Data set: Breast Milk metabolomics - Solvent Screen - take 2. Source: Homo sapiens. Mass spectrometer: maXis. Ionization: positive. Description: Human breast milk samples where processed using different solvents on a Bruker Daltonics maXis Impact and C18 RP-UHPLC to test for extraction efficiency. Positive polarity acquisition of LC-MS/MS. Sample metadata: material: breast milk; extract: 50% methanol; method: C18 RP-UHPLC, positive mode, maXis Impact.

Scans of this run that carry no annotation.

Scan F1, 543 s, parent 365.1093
strong (>30%): 365.1100
medium (5-30%): 347.0986 307.2419 307.0851 305.0874 233.9861 209.0100 207.1059 193.0869 123.1209

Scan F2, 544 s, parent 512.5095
strong (>30%): 512.5085 284.2653 283.2657 256.2660
medium (5-30%): 365.1085 311.2965 291.0769 274.2794 257.2687 102.0932

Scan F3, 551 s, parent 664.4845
strong (>30%): 233.1805 87.0466
medium (5-30%): 349.2579 317.2133 291.2188 261.1751 203.1308 200.1232 175.1369 99.0783

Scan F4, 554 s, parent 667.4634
strong (>30%): 341.1994 233.1882 203.1283 175.1335 117.0928 115.0778 87.0461
medium (5-30%): 473.2723 261.1719 171.1028

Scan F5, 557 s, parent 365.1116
strong (>30%): 365.1118
medium (5-30%): 347.1017 305.7297 237.7887 154.0546 143.0940 138.0571 131.0884 95.0847 92.0599

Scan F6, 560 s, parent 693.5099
strong (>30%): 87.0467
medium (5-30%): 475.2986 417.2502 389.2844 341.2108 233.1838 203.1311 123.1242 119.0879 117.0925

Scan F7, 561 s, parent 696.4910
strong (>30%): 675.4608 261.1714 233.1780 203.1305 184.0757 175.1334 157.1252 117.0933 88.0496 87.0462

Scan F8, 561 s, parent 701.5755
strong (>30%): 184.0776
medium (5-30%): 699.9615 699.4742 698.9668 698.4679 365.1109 185.0781
weak (<5%): 675.4542 186.0781 124.9993

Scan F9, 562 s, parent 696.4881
strong (>30%): 675.4660 417.2488 262.2585 261.1750 203.1313 175.1337 145.0926 117.0942 87.0460
medium (5-30%): 204.1317

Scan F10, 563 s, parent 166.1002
strong (>30%): 124.0885
medium (5-30%): 148.0830 136.1158 125.1104 125.0909 123.9037 123.0797 107.0633 106.0680 83.0602

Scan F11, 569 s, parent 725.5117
strong (>30%): 704.9828 704.4865 203.1345 145.0869 117.0916 87.0465
medium (5-30%): 475.2992 233.1817 175.1366 99.0817

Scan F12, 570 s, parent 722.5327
strong (>30%): 233.1802 203.1348 145.0910 117.0937 87.0462
medium (5-30%): 649.4258 291.2224 261.1769 115.0783 99.0835

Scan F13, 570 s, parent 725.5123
strong (>30%): 203.1319 175.1351 117.0946 87.0458
medium (5-30%): 704.4694 515.3267 319.2212 261.1744 233.1788 115.0776

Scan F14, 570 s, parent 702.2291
strong (>30%): 355.0787 184.0776
medium (5-30%): 371.1117 365.1131 359.0344 357.0740 356.0782 299.0685 223.0655 125.0053

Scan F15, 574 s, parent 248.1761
strong (>30%): 148.0912 124.0905
medium (5-30%): 204.0977 189.1142 166.1187 149.0865 125.0945 124.0210 111.0344 107.0678

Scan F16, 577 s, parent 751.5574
strong (>30%): 203.1322 175.1368 117.0950 87.0465
medium (5-30%): 319.2204 262.1792 261.1766 233.1815 145.0883 99.0828

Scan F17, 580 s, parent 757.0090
strong (>30%): 757.0087 203.1353
medium (5-30%): 534.3438 417.2609 365.1161 341.2045 287.1911 200.1331 145.0873 87.0452

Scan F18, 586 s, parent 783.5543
strong (>30%): 261.1767 203.1317 175.1356 117.0930 87.0459
medium (5-30%): 319.2175 233.1816 200.1250 145.0896 88.0484

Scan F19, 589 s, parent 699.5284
strong (>30%): 365.1145 265.2757 264.2747 184.0774 157.1259
medium (5-30%): 504.5173 429.2953 282.2838 175.1396 117.0934

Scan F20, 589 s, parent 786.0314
strong (>30%): 786.0284 763.0376 533.3408 417.2562 341.1908 203.1317 200.1209 145.0902 87.0469
medium (5-30%): 365.1065

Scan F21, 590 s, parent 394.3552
strong (>30%): 394.3556
medium (5-30%): 323.2646 322.2597 134.0995
weak (<5%): 324.2716 313.2133 282.2288 251.1720 135.1032 106.0646

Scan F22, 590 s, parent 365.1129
strong (>30%): 365.1136
medium (5-30%): 347.0960 305.0881 215.1843 201.1799 161.1374 159.1194 133.1087 115.0806 101.0635

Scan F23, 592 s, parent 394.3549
strong (>30%): 394.3554
medium (5-30%): 322.2568 134.0997
weak (<5%): 355.2566 324.2709 323.2679 298.0867 252.1887 251.1688 135.1039

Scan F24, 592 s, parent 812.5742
strong (>30%): 261.1750 233.1828 203.1346 184.0744 175.1401 145.0878 117.0933 88.0509 87.0462
medium (5-30%): 200.1296

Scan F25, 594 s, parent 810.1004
strong (>30%): 203.1329 117.0935 87.0463
medium (5-30%): 417.2549 261.1750 233.1792 204.1351 200.1264 175.1361 99.0820

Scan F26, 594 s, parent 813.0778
strong (>30%): 261.1750 233.1782 203.1322 87.0451
medium (5-30%): 533.3432 341.1985 258.1715 175.1357 157.1248 117.0928

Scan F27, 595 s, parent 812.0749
strong (>30%): 261.1743 203.1332 145.0882 87.0466
medium (5-30%): 341.1956 233.1761 200.1216 157.1229 117.0938 115.0765

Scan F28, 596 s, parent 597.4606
strong (>30%): 597.4615 317.2170
medium (5-30%): 580.8531 471.3473 354.1060 347.8603 310.3091 153.0942 136.0630 131.0365

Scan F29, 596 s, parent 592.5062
strong (>30%): 365.1117 310.3163 277.2209 149.1305 145.0990
medium (5-30%): 327.3444 175.1210 147.1199 137.1387 125.0992

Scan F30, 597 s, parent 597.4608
strong (>30%): 597.4557
medium (5-30%): 318.2151 317.2187 310.3209 205.1214 152.0605 133.0865 119.0902 87.0452 85.1031

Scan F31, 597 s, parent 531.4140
strong (>30%): 365.1138 105.0033
medium (5-30%): 531.4062 400.0505 398.3742 367.1187 366.1172 333.1727 198.9194 123.0206

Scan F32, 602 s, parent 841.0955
strong (>30%): 233.1781 203.1330 200.1243 145.0888 87.0464
medium (5-30%): 475.3012 359.2096 261.1776 204.1369 117.0924

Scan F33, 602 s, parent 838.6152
strong (>30%): 233.1789 203.1323 175.1361 117.0929 87.0463
medium (5-30%): 823.5541 291.2256 261.1732 204.1387 145.0893

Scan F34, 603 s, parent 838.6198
strong (>30%): 261.1731 233.1797 203.1319 175.1378 117.0936 87.0461
medium (5-30%): 319.2158 204.1357 145.0921 115.0786

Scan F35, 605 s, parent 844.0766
strong (>30%): 844.0752 261.1836 203.1303 87.0458
medium (5-30%): 649.4176 591.3812 319.2151 233.1766 200.1282 89.0541

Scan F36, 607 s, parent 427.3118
strong (>30%): 427.3082
medium (5-30%): 425.2706 408.3509 407.4194 382.3372 353.0999 290.1356 212.2399 95.0345 90.9779

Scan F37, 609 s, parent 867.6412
strong (>30%): 261.1748 203.1326 175.1366 87.0459
medium (5-30%): 291.2231 233.1820 229.1470 200.1261 117.0924 115.0764

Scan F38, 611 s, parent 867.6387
strong (>30%): 319.2195 261.1736 233.1781 203.1319 200.1272 117.0929 87.0462
medium (5-30%): 475.2886 417.2569 145.0883

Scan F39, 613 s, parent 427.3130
strong (>30%): 427.3141
medium (5-30%): 425.3624 425.2962 367.1040 224.1503 165.1112 116.9759 111.0435 101.0617 95.0910

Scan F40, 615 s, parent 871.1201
strong (>30%): 649.4249 365.1150 342.2042 261.1733 233.1778 203.1320 200.1259 175.1350 157.1262 87.0468

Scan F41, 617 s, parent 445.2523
strong (>30%): 445.2519 399.2405
medium (5-30%): 342.2044 341.1988 291.3439 279.2861 279.1964 237.1225 191.9969 107.9649

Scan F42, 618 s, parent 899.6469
strong (>30%): 319.2212 261.1768 203.1334 175.1380 115.0775 87.0459
medium (5-30%): 262.1868 200.1258 197.1243 117.0947

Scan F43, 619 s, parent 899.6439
strong (>30%): 417.2543 261.1759 233.1804 229.1457 215.1701 203.1327 175.1423 117.0943 88.0508 87.0467

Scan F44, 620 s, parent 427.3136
strong (>30%): 427.3107
medium (5-30%): 343.2318 240.7891 225.0777 184.9074 165.9841 153.0902 135.0962 117.0925 111.0460

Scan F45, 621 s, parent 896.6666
strong (>30%): 417.2622 291.2241 261.1737 233.1806 203.1330 175.1376 145.0908 117.0938 87.0462
medium (5-30%): 319.2202

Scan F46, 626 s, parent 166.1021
strong (>30%): 124.0901
medium (5-30%): 125.0930 123.0854 122.0752 107.0809 107.0618 103.0545 91.0565 83.0635
weak (<5%): 124.0113

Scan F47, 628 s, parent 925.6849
strong (>30%): 923.0395 922.0414 233.1808 203.1332 87.0475
medium (5-30%): 319.2189 261.1758 200.1266 157.1267 115.0797

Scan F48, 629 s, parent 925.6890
strong (>30%): 923.0410 922.0403 261.1751 203.1345 200.1250 117.0932 87.0470
medium (5-30%): 233.1779 175.1384 115.0822

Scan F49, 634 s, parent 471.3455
strong (>30%): 471.3449
medium (5-30%): 469.3416 366.3794 345.1804 306.8955 302.8274 269.1909 219.9630 137.1330 109.0630

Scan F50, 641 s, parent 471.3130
strong (>30%): 471.3115
medium (5-30%): 427.2498 305.1329 304.8725 299.2960 299.1000 276.7765 197.1092 172.1145 165.2011

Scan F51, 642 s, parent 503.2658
strong (>30%): 503.2641
medium (5-30%): 501.3572 478.3076 457.2558 439.0494 399.2240 254.1669 213.0341 177.1505 133.0965

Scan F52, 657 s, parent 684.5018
strong (>30%): 665.4860 664.4872 608.4180 553.3555 552.3547 496.2915 495.2872
medium (5-30%): 497.2951 200.1275 87.0464

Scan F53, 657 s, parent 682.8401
strong (>30%): 664.4835 663.4807 608.4202 607.4156 552.3536 551.3513 496.2888 495.2859
medium (5-30%): 553.3595 439.2233

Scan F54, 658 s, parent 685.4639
strong (>30%): 685.4642
weak (<5%): 665.4871 609.4260 608.4200 553.3548 552.3542 496.2909 441.2255 417.2568 87.0505

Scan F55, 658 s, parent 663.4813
strong (>30%): 551.3484 496.2897 495.2856 439.2208
medium (5-30%): 663.4824 608.4193 607.4128 552.3510 440.2234 383.1563

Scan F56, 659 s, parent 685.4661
strong (>30%): 685.4647
medium (5-30%): 553.3585 552.3554 203.1385 87.0469
weak (<5%): 664.4852 609.4265 497.2935 496.2957 117.0988

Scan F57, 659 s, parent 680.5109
strong (>30%): 663.4834 608.4213 607.4181 552.3549 551.3527 496.2895 495.2886
medium (5-30%): 664.4856 609.4252 439.2219

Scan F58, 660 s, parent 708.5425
strong (>30%): 664.4863 663.4827 608.4210 607.4180 552.3541 551.3525 496.2885 495.2889
medium (5-30%): 553.3635 439.2228

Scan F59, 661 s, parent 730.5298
strong (>30%): 686.4673 87.0493
medium (5-30%): 728.0053 727.5015 688.4954 687.4708 686.5530 685.4593 563.4838 203.1351

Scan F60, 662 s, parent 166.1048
strong (>30%): 124.0924
medium (5-30%): 126.0893 125.0926 124.1193 124.0196 123.0849 121.0794 116.9501 107.0638 83.0637

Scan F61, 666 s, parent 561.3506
strong (>30%): 561.3502 559.5469 559.4075 515.3386
medium (5-30%): 516.3447 280.2661 201.9892 116.0836 114.0959 95.0892

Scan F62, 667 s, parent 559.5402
strong (>30%): 559.5408
medium (5-30%): 516.3469 515.3456 398.4850 87.0468
weak (<5%): 457.3115 358.2098 319.2411 311.3095 257.2445

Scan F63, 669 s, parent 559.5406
strong (>30%): 559.5428
weak (<5%): 521.9003 515.3385 513.3873 475.0206 457.2434 372.2563 324.3059 177.1063 87.0471

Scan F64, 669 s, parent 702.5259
strong (>30%): 698.9817 319.2242 203.1394 117.0957 87.0477
medium (5-30%): 591.4048 533.3503 175.1403 145.0917 115.0790

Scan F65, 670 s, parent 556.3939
strong (>30%): 554.5806 554.4583 553.8734 397.2608 328.2256 311.3084 270.2871 197.1360 87.0480 71.0955

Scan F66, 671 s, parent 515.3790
strong (>30%): 515.3790
medium (5-30%): 470.4538 469.3471 397.8214 310.8945 256.2799 169.9890 161.1416 145.1076 117.9684

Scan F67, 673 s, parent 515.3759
strong (>30%): 515.3804
medium (5-30%): 408.1358 347.0639 320.8105 283.2723 273.0112 259.0372 257.2740 115.9656 99.0810

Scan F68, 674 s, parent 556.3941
strong (>30%): 554.5758 553.8847 508.0552 328.2248 270.2966 147.9539 133.0919 120.9659 88.0497 87.0480

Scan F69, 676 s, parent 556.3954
strong (>30%): 553.8660 508.0089 281.0720 270.2935 268.1326 205.1183 157.1311 115.0820 97.1043 87.0483

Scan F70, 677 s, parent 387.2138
strong (>30%): 387.2133
medium (5-30%): 385.2726 345.1727 342.2091 341.2103 323.9469 263.2415 176.1756 143.1137 114.9719

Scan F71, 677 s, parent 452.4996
strong (>30%): 452.4996
medium (5-30%): 302.1526 257.2827 214.2678 200.2091 115.9727 88.0796
weak (<5%): 257.2317 130.1280 65.9696

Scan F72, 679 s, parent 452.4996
strong (>30%): 452.4988
medium (5-30%): 409.0422 319.3189 284.3177 256.2743 237.0800 228.2381 200.2075 184.2076 130.1324

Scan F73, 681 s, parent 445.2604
strong (>30%): 445.2572 399.2497
medium (5-30%): 443.3605 443.3189 401.1893 400.2550 316.9799 180.9098 141.0030 107.9752

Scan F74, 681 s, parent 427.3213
strong (>30%): 427.3192
medium (5-30%): 425.2275 424.4039 365.0157 332.2698 258.0622 255.0721 254.0698 119.0906 115.9678

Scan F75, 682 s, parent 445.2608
strong (>30%): 445.2625
medium (5-30%): 443.3203 399.2510 347.3351 345.1821 341.2054 338.1562 233.7385 222.9931 140.0771

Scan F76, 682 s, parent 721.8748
strong (>30%): 261.1822 203.1377 200.1335 117.0945 87.0475
medium (5-30%): 655.4586 515.3414 475.3181 359.2203 88.0518

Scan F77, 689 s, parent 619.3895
strong (>30%): 619.3926
medium (5-30%): 616.6130 573.3893 486.9659 486.1766 458.3059 429.8593 413.0172 393.9781 366.2466

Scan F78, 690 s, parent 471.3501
strong (>30%): 471.3492
medium (5-30%): 300.9629 299.2306 262.0956 250.1244 237.0353 233.1003 151.0018 115.9676 87.0880

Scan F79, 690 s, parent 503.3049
strong (>30%): 503.3025
medium (5-30%): 459.2993 458.0178 457.3038 445.2715 366.1183 365.1203 305.1019 271.0964 117.9631

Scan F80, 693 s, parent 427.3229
strong (>30%): 427.3224
medium (5-30%): 425.3079 381.3077 286.1440 233.1247 205.0435 199.0417 195.1400 190.9081 147.1233

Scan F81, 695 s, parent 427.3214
strong (>30%): 427.3193
medium (5-30%): 425.2975 382.3233 326.3428 251.0055 191.1531 191.1119 149.0975 140.9890 122.9264

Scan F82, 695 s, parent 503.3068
strong (>30%): 503.3056
medium (5-30%): 465.0390 458.3024 457.2969 416.2689 341.2051 337.0013 266.0887 200.0807 115.9700

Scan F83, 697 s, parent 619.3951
strong (>30%): 619.3918
medium (5-30%): 617.6929 617.4565 617.4235 616.6114 313.1055 292.2289 207.0294 198.1142 115.9635

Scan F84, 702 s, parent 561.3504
strong (>30%): 561.3479 559.5396 559.4073
medium (5-30%): 512.6988 496.9895 411.2783 257.0890 238.2118 225.0158 117.9630

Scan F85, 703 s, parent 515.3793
strong (>30%): 515.3776
medium (5-30%): 469.4364 444.8827 411.2869 366.1345 365.1575 348.8451 203.0930 119.9626 109.1064

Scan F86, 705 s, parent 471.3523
strong (>30%): 471.3508
medium (5-30%): 469.4036 426.3167 425.2870 413.2705 294.3310 253.9095 133.0909 115.9683 107.0913

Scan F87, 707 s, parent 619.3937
strong (>30%): 619.3944
medium (5-30%): 617.5297 617.4261 616.6374 573.3862 540.0532 478.0156 365.1190 200.0388 159.0033

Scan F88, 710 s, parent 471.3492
strong (>30%): 471.3479
medium (5-30%): 450.2520 285.1593 278.0237 275.1275 264.0108 232.9940 202.0342 119.9600 115.9672

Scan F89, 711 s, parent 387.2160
strong (>30%): 387.2172 341.2098
medium (5-30%): 385.2714 284.1858 203.0282 189.0096 158.9819 155.0793 121.1081 115.9678

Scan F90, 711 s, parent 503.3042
strong (>30%): 503.3031
medium (5-30%): 501.3685 457.2982 437.2116 421.2481 399.2524 366.1206 365.1185 300.1764 115.9689

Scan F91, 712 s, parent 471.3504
strong (>30%): 471.3487
medium (5-30%): 443.3561 427.2814 393.0324 368.4420 355.0087 294.7970 154.0585 151.0457 117.9630

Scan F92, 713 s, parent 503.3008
strong (>30%): 503.3035
medium (5-30%): 481.3569 457.2968 385.8239 365.1168 268.2808 200.0797 168.0904 121.9601 115.9694

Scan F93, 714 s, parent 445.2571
strong (>30%): 445.2589 399.2558
medium (5-30%): 443.2755 353.2440 299.1628 285.1848 279.0107 213.0233 176.9759 172.9804

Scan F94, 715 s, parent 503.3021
strong (>30%): 503.3046
medium (5-30%): 457.2995 437.1997 400.2535 365.1173 341.2059 291.2462 132.9915 115.9669 88.0493

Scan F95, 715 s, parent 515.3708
strong (>30%): 515.3727
medium (5-30%): 470.3419 469.3358 411.0750 307.8217 260.8502 192.9815 140.9882 115.9694 104.8534

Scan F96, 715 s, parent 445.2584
strong (>30%): 445.2581 399.2482
medium (5-30%): 364.7827 357.2010 341.2053 188.9816 182.9525 144.9844 123.1266 115.9695

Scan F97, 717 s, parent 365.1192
strong (>30%): 365.1191
medium (5-30%): 348.1062 347.1107 327.6854 281.1635 265.2155 227.1459 200.9776 117.9645 115.9695

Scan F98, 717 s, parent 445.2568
strong (>30%): 445.2580
medium (5-30%): 442.3436 400.2503 399.2530 341.2100 311.1405 295.0890 173.0257 138.9701 121.9687

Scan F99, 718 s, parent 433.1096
strong (>30%): 365.1188
medium (5-30%): 366.1197 365.1704 364.1596 246.9762 240.0059 203.0601 177.0199 135.0849 90.9807

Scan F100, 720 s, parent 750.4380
strong (>30%): 711.4111 710.4133 709.4099
medium (5-30%): 747.5149 712.4131 710.4998 365.1224 339.1647 203.1374 200.1253

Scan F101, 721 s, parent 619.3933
strong (>30%): 619.3949
medium (5-30%): 617.4330 573.3870 540.0252 414.9810 321.1529 247.0466 161.1361 107.9733 90.9821

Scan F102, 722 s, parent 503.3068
strong (>30%): 503.3056 457.2962 365.1206
medium (5-30%): 501.2412 437.2130 400.2471 366.1759 366.1266 224.2417 174.0169

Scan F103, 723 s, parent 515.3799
strong (>30%): 515.3766
medium (5-30%): 513.8171 469.3501 422.0206 263.8466 201.0242 161.1438 154.9781 147.0102 136.0640

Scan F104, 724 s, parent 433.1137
strong (>30%): 365.1219
medium (5-30%): 431.2713 430.2923 367.1325 251.1107 218.0225 216.8206 177.0191 147.1649 119.0921

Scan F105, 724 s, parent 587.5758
strong (>30%): 587.5755
medium (5-30%): 365.1224 299.1392 271.9920 217.1017 179.0439 169.1324 132.9908 115.9705 112.9039

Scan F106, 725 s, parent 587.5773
strong (>30%): 587.5766
weak (<5%): 547.0374 501.0428 392.9992 308.8583 301.0334 220.1206 209.1269 145.0121 133.0643

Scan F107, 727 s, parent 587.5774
strong (>30%): 587.5776
weak (<5%): 585.9820 565.4347 456.0478 329.2129 318.9454 277.0844 253.1277 177.0252 133.0894

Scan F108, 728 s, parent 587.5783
strong (>30%): 587.5769
weak (<5%): 584.5884 569.9108 544.3249 370.2052 355.0143 279.2795 177.1469 145.1077 115.0837

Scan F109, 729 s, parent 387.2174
strong (>30%): 387.2175 341.2115
medium (5-30%): 385.2751 343.3793 342.2032 303.2137 295.2048 284.1712 283.0329 196.9808

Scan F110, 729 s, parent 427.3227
strong (>30%): 427.3232
medium (5-30%): 425.3117 378.3936 378.0998 317.2116 233.0892 214.1183 189.0640 110.1119 90.9824

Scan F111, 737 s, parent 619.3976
strong (>30%): 619.3946
medium (5-30%): 617.4411 616.6008 594.9113 575.3941 383.0666 369.0053 242.2983 168.0064 87.0473

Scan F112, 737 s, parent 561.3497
strong (>30%): 561.3500 559.5432 559.4058 310.3223 282.2919
medium (5-30%): 515.3473 327.3405 309.3436 299.3188 258.1234

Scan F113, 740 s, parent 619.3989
strong (>30%): 619.4001 617.4244
medium (5-30%): 616.6157 573.3931 447.1472 365.1326 314.9396 216.9322 117.9638 115.9686

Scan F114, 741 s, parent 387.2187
strong (>30%): 387.2164 341.2083
medium (5-30%): 385.2773 385.2313 342.2106 341.2504 321.1868 295.2039 283.1645 115.9665

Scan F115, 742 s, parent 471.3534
strong (>30%): 471.3557
medium (5-30%): 469.3736 469.3370 283.1941 268.8346 238.9291 185.1634 185.0092 133.9865 115.9665

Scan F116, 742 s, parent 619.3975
strong (>30%): 619.3966
medium (5-30%): 617.4377 573.3954 515.3350 405.2001 402.0329 367.1713 367.0570 356.9655 283.0201

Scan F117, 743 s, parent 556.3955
strong (>30%): 554.3890 554.3591 366.1215 365.1251 327.2146 298.1835 247.2596 133.0945 104.9989 87.0496

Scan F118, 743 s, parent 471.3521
strong (>30%): 471.3528
medium (5-30%): 469.3262 401.0155 387.2145 270.9728 264.0116 233.0312 201.9557 179.1260 170.9675
